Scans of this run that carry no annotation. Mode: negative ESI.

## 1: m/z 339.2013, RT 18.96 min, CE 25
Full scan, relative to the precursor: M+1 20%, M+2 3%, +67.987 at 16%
- 99.9981 | 14
- 125.0111 | 14
- 203.9364 | 21
- 216.0269 | 19
- 339.2009 | 999

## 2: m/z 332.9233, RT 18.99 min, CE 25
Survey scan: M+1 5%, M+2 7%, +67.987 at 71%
- 112.9849 | 999
- 131.1105 | 35
- 180.9729 | 58
- 215.2395 | 62
- 215.2592 | 42
- 265.1476 | 214

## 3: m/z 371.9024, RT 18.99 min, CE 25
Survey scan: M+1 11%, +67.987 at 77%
- 103.9195 | 265
- 118.0453 | 204
- 120.9890 | 210
- 155.1069 | 278
- 235.9274 | 999
- 313.0495 | 260

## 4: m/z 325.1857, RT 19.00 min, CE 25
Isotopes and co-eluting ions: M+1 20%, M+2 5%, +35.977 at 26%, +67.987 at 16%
- 104.9531 | 25
- 121.9433 | 14
- 136.0837 | 7
- 144.9034 | 11
- 189.0081 | 29
- 325.1856 | 999

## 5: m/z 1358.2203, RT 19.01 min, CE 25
- 76.7028 | 774
- 81.5423 | 745
- 185.5194 | 883
- 185.6285 | 819
- 205.3555 | 784
- 419.3199 | 832
- 1121.3964 | 999

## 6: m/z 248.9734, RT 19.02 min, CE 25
- 112.9849 | 999
- 180.9726 | 20
- 248.9739 | 659

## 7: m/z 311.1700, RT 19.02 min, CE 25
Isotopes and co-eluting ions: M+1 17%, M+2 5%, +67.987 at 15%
- 92.9270 | 16
- 146.9609 | 42
- 174.9559 | 467
- 242.9452 | 17
- 311.1697 | 999

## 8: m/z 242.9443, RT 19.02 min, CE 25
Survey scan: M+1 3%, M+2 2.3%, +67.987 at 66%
- 122.8936 | 21
- 146.9607 | 268
- 174.9559 | 999
- 189.0085 | 21
- 215.1675 | 20

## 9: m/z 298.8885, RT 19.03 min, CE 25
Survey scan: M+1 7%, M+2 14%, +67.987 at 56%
- 94.9244 | 999
- 102.9563 | 262
- 104.9536 | 300
- 213.7573 | 123
- 234.9412 | 66
- 239.0411 | 103
- 252.9989 | 118
- 270.2594 | 70
- 271.0069 | 89

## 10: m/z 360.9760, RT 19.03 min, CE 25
- 89.0237 | 326
- 112.9850 | 155
- 141.1037 | 104
- 157.0117 | 999
- 221.1542 | 477
- 236.1054 | 889
- 293.1780 | 625

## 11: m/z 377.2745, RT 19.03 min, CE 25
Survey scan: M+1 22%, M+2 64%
- 104.9531 | 999
- 112.9849 | 254
- 172.9413 | 181
- 228.8251 | 85
- 240.9309 | 98
- 267.9201 | 83

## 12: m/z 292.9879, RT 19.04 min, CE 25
- 79.0278 | 61
- 89.0236 | 596
- 112.9857 | 76
- 156.8949 | 93
- 157.0117 | 586
- 215.0261 | 123
- 220.1479 | 144
- 221.1552 | 747
- 236.1057 | 999

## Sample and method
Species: Homo sapiens
MS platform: ABI Sciex 6600 TripleTOF
Preparation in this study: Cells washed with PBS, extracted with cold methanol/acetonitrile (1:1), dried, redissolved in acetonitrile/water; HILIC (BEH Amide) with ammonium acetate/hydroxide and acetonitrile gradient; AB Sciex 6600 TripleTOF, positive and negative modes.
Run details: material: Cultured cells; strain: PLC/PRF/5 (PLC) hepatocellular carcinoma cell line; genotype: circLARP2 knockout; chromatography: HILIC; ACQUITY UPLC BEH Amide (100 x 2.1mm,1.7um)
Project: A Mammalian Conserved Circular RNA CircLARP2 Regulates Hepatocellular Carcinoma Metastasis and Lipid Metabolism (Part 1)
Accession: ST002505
